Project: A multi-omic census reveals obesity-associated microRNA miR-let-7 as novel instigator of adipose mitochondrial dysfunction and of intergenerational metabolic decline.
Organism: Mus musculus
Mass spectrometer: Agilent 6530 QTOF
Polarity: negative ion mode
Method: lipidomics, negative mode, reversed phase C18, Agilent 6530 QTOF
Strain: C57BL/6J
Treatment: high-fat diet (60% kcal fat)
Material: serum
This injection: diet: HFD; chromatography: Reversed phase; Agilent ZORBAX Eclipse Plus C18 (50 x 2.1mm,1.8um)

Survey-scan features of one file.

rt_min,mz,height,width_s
6.28,288.014,1.7e3,7
6.28,1033.672,1.3e3,9
6.28,796.614,1.2e3,12
6.29,800.624,2.4e3,7
6.29,878.628,2.3e3,10
6.29,269.091,2.1e3,18
6.30,340.125,1.6e3,14
6.30,219.006,1.3e3,11
6.30,936.630,1.2e3,9
6.30,365.034,1.1e3,23
6.31,836.623,2.0e3,7
6.31,562.457,1.4e3,3
6.32,488.382,1.9e3,8
6.32,463.377,1.6e3,18
6.32,335.034,2.2e3,19
6.32,824.651,1.9e3,8
6.32,337.232,1.7e3,5
6.32,447.034,1.2e3,17
6.32,430.154,1.2e3,4
6.32,475.215,1.1e3,2
6.32,292.034,1.1e3,5
6.33,269.247,1.8e3,14
6.33,914.629,1.3e3,6
6.34,217.121,2.0e3,7
6.35,113.072,2.4e3,24
6.35,786.642,1.7e3,8
6.35,401.140,1.4e3,14
6.37,1086.723,1.9e3,8
6.37,939.669,1.7e3,8
6.37,247.170,1.1e3,4
6.37,808.548,2.4e3,7
6.37,481.425,2.3e3,13
6.37,195.086,1.4e3,5
6.38,340.127,1.3e3,7
6.39,1085.722,2.8e3,7
6.39,793.577,1.2e3,2
6.39,202.036,1.2e3,4
6.40,862.625,1.6e3,11
6.40,621.000,1.2e3,18
6.40,1087.723,1.1e3,7
6.41,225.010,1.7e3,6
6.41,430.163,1.2e3,2
6.42,1020.555,2.6e3,7
6.42,826.637,2.1e3,4
6.42,319.230,1.5e3,65
6.42,819.612,1.4e3,20
6.42,860.609,1.2e3,3
6.42,996.558,2.5e3,7
6.42,174.003,1.5e3,24
6.42,1078.555,1.3e3,6
6.43,914.557,3.1e3,7
6.43,955.645,2.5e3,13
6.43,990.549,1.4e3,7
6.43,811.562,1.3e3,7
6.43,233.030,1.1e3,11
6.44,810.560,2.6e3,8
6.44,475.211,1.4e3,27
6.44,900.666,1.4e3,17
6.44,884.640,1.3e3,14
6.44,311.168,1.2e3,22
6.44,546.456,1.1e3,5
6.45,864.580,1.4e3,10
6.45,1023.582,1.3e3,9
6.45,325.183,1.1e3,15
6.46,941.585,1.8e3,5
6.46,930.643,1.2e3,8
6.47,291.199,2.9e3,61
6.47,545.455,2.6e3,8
6.47,998.569,2.5e3,9
6.47,654.568,1.5e3,8
6.47,1104.574,1.5e3,5
6.47,1118.659,1.4e3,12
6.47,852.632,1.4e3,7
6.47,601.516,1.4e3,7
6.47,311.172,1.2e3,6
6.47,992.550,1.2e3,10
6.47,1022.571,2.5e3,8
6.47,389.290,2.3e3,401
6.47,1036.642,2.2e3,14
6.47,627.551,1.4e3,4
6.48,564.533,2.2e3,7
6.48,678.529,2.0e3,6
6.48,602.509,1.5e3,6
6.49,940.582,2.9e3,7
6.49,375.182,1.7e3,4
6.49,415.306,1.6e3,79
6.49,321.003,1.3e3,19
6.50,916.569,3.0e3,8
6.50,277.184,2.8e3,60
6.50,800.560,1.4e3,4
6.50,1037.646,1.4e3,13
6.50,755.590,1.4e3,6
6.50,1080.570,1.3e3,8
6.51,353.206,2.2e3,64
6.51,309.176,2.1e3,26
6.51,423.138,1.3e3,8
6.52,121.031,2.2e3,97
6.52,233.030,1.1e3,6
6.52,818.615,2.8e3,6
6.52,269.092,1.8e3,6
6.52,253.033,1.6e3,4
6.52,288.015,1.6e3,8
6.52,219.007,1.2e3,16
6.53,489.279,2.4e3,50
6.53,529.461,2.2e3,31
6.53,563.463,1.5e3,6
6.53,203.032,1.3e3,2
6.53,667.596,1.3e3,14
6.54,101.001,1.9e3,7
6.54,956.658,1.8e3,10
6.54,878.645,1.7e3,7
6.54,227.200,1.7e3,7
6.54,482.150,1.5e3,19
6.54,770.570,1.4e3,6
6.55,924.671,2.5e3,8
6.55,285.181,2.4e3,74
6.55,151.002,1.3e3,5
6.56,276.992,2.7e3,50
6.56,269.245,1.8e3,18
6.56,794.575,1.6e3,10
6.56,1060.645,1.4e3,8
6.56,826.639,1.1e3,5
6.56,926.655,1.2e3,2
6.56,1002.641,1.1e3,7
6.57,978.642,2.9e3,7
6.58,422.132,2.4e3,31
6.58,862.640,1.6e3,7
6.58,195.087,1.1e3,6
6.59,464.015,1.1e3,43
6.60,1003.662,2.3e3,8
6.60,221.154,1.1e3,13
6.60,1255.684,1.1e3,10
6.61,1091.682,2.7e3,8
6.61,899.654,1.9e3,25
6.61,335.036,1.5e3,10
6.61,1173.687,1.5e3,9
6.61,821.629,2.2e3,7
6.61,581.430,1.9e3,7
6.61,1085.669,1.8e3,8
6.61,926.666,1.2e3,9
6.61,155.029,1.1e3,24
6.62,771.636,2.9e3,9
6.62,282.252,1.7e3,88
6.62,1167.669,1.4e3,9
6.62,431.179,1.1e3,7
6.63,723.525,1.2e3,6
6.64,171.096,1.5e3,3
6.64,511.350,1.4e3,48
6.64,888.664,1.3e3,8
6.64,221.003,1.2e3,6
6.65,447.204,1.1e3,15
6.65,852.648,1.1e3,11
6.66,861.681,2.7e3,5
6.66,832.644,2.1e3,11
6.66,225.012,1.6e3,6
6.66,837.641,1.3e3,8
6.66,202.033,1.2e3,9
6.66,910.659,3.3e3,9
6.66,890.689,2.3e3,9
6.66,838.637,1.5e3,8
6.66,172.031,1.1e3,43
6.67,930.650,2.3e3,8
6.67,1200.709,1.5e3,8
6.68,1118.699,2.2e3,5
6.68,859.668,1.4e3,12
6.68,743.538,1.3e3,7
6.68,1012.652,1.2e3,10
6.68,157.085,1.1e3,8
6.69,836.635,2.3e3,9
6.69,804.614,2.3e3,9
6.69,699.523,1.8e3,7
6.69,1111.682,1.8e3,9
6.70,797.652,3.1e3,9
6.70,400.146,3.0e3,53
6.70,1199.702,1.9e3,10
6.70,1193.687,1.6e3,8
6.70,862.665,1.4e3,3
6.70,288.019,1.4e3,4
6.70,931.671,1.2e3,5
6.70,138.020,1.2e3,39
6.71,1029.679,2.2e3,9
6.71,294.179,1.7e3,99
6.71,195.086,1.5e3,6
6.72,831.653,2.2e3,9
6.72,212.100,1.1e3,17
6.72,937.679,1.1e3,6
6.72,818.595,1.1e3,9
6.73,1118.703,1.9e3,9
6.73,656.581,1.3e3,10
6.74,868.616,2.6e3,13
6.74,816.596,1.2e3,5
6.74,834.608,1.2e3,9
6.75,908.657,2.9e3,8
6.75,886.694,2.8e3,6
6.75,936.675,1.6e3,7
6.75,916.701,1.6e3,7
6.75,430.156,1.3e3,31
6.75,403.002,1.1e3,6
6.76,940.670,2.8e3,8
6.76,968.702,2.6e3,6
